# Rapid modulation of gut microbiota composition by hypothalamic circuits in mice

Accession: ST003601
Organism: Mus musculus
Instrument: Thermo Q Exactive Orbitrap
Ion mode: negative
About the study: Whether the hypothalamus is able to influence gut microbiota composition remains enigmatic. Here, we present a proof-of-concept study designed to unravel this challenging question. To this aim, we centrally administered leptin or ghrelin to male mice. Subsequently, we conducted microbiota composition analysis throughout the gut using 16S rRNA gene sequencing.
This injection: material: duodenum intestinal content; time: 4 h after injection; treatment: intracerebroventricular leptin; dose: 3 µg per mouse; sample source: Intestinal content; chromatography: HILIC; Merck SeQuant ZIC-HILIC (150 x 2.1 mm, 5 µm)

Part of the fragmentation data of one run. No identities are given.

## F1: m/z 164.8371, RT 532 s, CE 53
91.9933:10 111.8913:8 121.1088:10 164.8372:100

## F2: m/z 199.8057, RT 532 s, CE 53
65.9458:18 91.9879:35 91.9941:71 115.1074:23 162.8406:100 164.8375:65

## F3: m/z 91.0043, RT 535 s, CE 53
62.2599:90 63.4266:93 72.6506:100 77.3093:90 79.5740:98

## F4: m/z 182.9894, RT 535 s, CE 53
68.9958:100 112.9871:23

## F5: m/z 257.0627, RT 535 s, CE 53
58.9918:53 89.0381:59 91.9885:100 91.9936:95 127.9077:58

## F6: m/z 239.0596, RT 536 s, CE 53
61.0309:22 91.9864:38 91.9928:100 128.0374:25 179.8506:22

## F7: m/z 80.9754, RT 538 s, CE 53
54.9655:98 55.0563:92 59.8538:82 62.2118:96 62.8053:86 65.9780:100

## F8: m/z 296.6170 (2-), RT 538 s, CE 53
79.9578:73 80.9657:7 96.9611:100 106.9822:6 296.6176:13 496.2747:18

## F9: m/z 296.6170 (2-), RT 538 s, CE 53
79.9579:72 80.9657:7 96.9612:100 106.9821:5 296.6171:10 496.2750:14 497.2777:6

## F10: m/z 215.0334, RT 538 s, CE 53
75.0434:21 82.0258:24 91.9871:37 91.9933:100

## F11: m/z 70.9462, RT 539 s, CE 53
50.2429:84 51.5153:69 51.5546:70 52.4954:87 55.6651:82 58.0021:83 58.8275:72 67.0726:91 70.9459:100

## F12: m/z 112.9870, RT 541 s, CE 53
68.9958:100 91.9907:8

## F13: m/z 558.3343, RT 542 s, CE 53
78.9594:100 79.9577:22 96.9611:28 283.2644:21 284.2680:44 497.2769:4 509.3445:22

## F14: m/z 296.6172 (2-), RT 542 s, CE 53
79.9578:75 80.9657:7 81.9537:12 96.9611:100 98.9569:15 106.9821:6 497.2772:13 498.2753:6

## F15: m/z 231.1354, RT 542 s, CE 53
52.9114:9 68.9959:27 73.0408:21 91.9886:40 91.9947:24 124.8806:12 130.0885:100 143.1205:29 187.1097:55 231.1353:34

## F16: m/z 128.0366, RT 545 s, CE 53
60.0761:9 70.0877:8 91.9882:22 91.9943:25 128.0369:100

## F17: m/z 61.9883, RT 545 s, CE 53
61.9883:100

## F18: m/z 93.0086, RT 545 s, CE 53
65.0144:100

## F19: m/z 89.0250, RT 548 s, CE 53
50.5977:2 54.1537:2 54.2445:2 55.4235:2 62.0193:2 69.7140:2 71.0141:2 89.0252:100

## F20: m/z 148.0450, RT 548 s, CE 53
53.4344:85 58.2610:98 62.9779:73 64.2984:83 69.4070:77 77.4822:97 91.2493:85 104.2202:100 112.5248:89

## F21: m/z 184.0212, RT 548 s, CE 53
68.9957:100 69.9957:14 69.9993:53 91.9909:37 113.9900:23

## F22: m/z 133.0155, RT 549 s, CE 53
71.0140:38 72.0175:54 73.9967:16 91.9933:17 116.0085:100 127.1437:17

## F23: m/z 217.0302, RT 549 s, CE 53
59.1984:58 62.1824:45 69.0018:50 83.3517:56 116.0735:100 129.6009:67 132.5731:62

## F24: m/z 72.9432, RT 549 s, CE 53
52.5389:100 56.2153:98

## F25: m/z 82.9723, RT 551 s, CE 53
62.2770:64 66.2539:88 66.9594:100

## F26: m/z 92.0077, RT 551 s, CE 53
55.1465:100 63.2900:84 78.5782:90 80.8099:86

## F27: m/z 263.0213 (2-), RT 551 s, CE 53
63.0241:33 65.0034:28 79.9578:100 91.9916:11 93.0355:28 109.0308:15 137.0253:12 165.0206:59 271.0605:21 351.0179:32

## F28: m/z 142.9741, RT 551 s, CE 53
50.9763:27 70.9462:37 72.9434:100 91.9907:51

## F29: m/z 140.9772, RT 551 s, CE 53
70.9462:100 91.9894:58 95.3931:40 96.4352:43 119.4345:42 120.5021:44 125.6773:40

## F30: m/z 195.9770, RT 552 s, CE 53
70.9463:14 72.9434:13 80.9657:13 99.9580:7 160.8433:100

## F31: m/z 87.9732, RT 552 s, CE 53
60.6113:76 64.1750:100 68.7459:80 68.8729:85 69.6059:77

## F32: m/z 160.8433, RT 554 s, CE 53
91.9917:2 121.6620:1 129.8742:1 160.8435:100

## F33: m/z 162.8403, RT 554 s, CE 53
66.1069:1 106.5410:1 125.0059:1 131.3673:1 150.4469:1 151.0146:1 151.7391:1 162.8405:100

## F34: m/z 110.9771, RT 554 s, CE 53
80.9657:100

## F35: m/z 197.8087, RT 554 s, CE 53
91.9898:5 160.8432:35 162.8405:100 197.8091:26

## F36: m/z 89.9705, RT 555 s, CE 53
51.0686:78 54.2598:78 57.5922:77 77.5550:91 84.1813:100

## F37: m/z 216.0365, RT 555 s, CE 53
50.6300:70 54.1802:75 59.4393:88 63.7283:84 80.2572:91 89.5238:77 91.9916:100 100.5055:89 111.6749:91 187.1243:88

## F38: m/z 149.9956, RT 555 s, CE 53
60.0846:61 106.0070:88 115.9918:79 149.9950:100

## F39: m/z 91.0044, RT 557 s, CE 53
55.6261:97 55.8468:100 57.5803:94 59.6588:91 63.0310:84 85.4647:83

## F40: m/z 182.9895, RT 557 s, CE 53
68.9959:100 112.9871:25

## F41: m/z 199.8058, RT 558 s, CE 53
91.9895:8 158.0800:6 162.8401:100 164.8373:85 199.8058:63

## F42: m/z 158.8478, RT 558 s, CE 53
97.8887:12 98.7313:12 137.7162:16 158.8478:100

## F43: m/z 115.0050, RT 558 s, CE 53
71.0141:100 76.9380:38 79.0774:35 108.0490:41

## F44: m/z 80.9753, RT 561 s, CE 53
54.9821:92 76.7462:100

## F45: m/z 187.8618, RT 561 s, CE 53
61.9883:100 70.9913:12 91.9884:14 91.9939:11 100.9154:14 140.8497:12 141.8692:61 159.8798:47

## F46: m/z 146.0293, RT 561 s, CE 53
52.7183:26 69.8126:30 70.6624:29 85.3620:29 91.9908:100 99.7777:31

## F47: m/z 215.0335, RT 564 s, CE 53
50.1240:75 53.3930:75 64.2258:100 66.4250:76 67.4782:89 110.0135:83 119.6433:95 128.6258:100

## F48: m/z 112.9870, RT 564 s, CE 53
68.9958:100

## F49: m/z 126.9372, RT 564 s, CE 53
51.7351:26 65.8589:28 70.0671:25 77.2676:32 82.9466:100 86.6964:30 91.9924:39

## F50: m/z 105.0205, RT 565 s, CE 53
59.0138:35 72.9933:50 75.0090:21 91.9911:26 105.0205:100

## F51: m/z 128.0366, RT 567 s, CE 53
52.6444:7 58.2798:7 67.8536:6 91.9904:11 128.0368:100

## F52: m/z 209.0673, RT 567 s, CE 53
56.9606:33 59.0139:73 71.0143:51 79.9577:84 91.9914:100

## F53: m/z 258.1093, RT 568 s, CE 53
91.9891:14 99.0573:31 184.8775:91 186.8745:60 202.8878:61 204.8849:23 219.8460:60 221.8430:100 247.3086:12 258.1088:22

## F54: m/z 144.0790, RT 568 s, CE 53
50.5618:19 53.5041:19 59.9725:17 85.7868:22 91.9905:34 102.0572:100 106.6570:20

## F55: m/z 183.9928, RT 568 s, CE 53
68.9958:100 69.9994:32 91.9916:31 113.9904:16

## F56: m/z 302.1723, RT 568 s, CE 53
53.0507:45 78.1061:48 91.9925:100 96.9611:86 148.1190:51 157.1355:84 195.9559:53 302.1714:61

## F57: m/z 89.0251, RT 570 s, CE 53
54.0067:2 54.0465:1 71.0140:3 89.0252:100

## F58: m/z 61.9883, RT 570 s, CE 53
61.9884:100

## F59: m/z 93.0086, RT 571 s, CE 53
65.0146:86 73.6639:45 85.6774:52 89.5549:55 93.0103:100

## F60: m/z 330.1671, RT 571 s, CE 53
88.0414:100 91.9897:99 91.9948:30 101.8804:29 330.1690:57
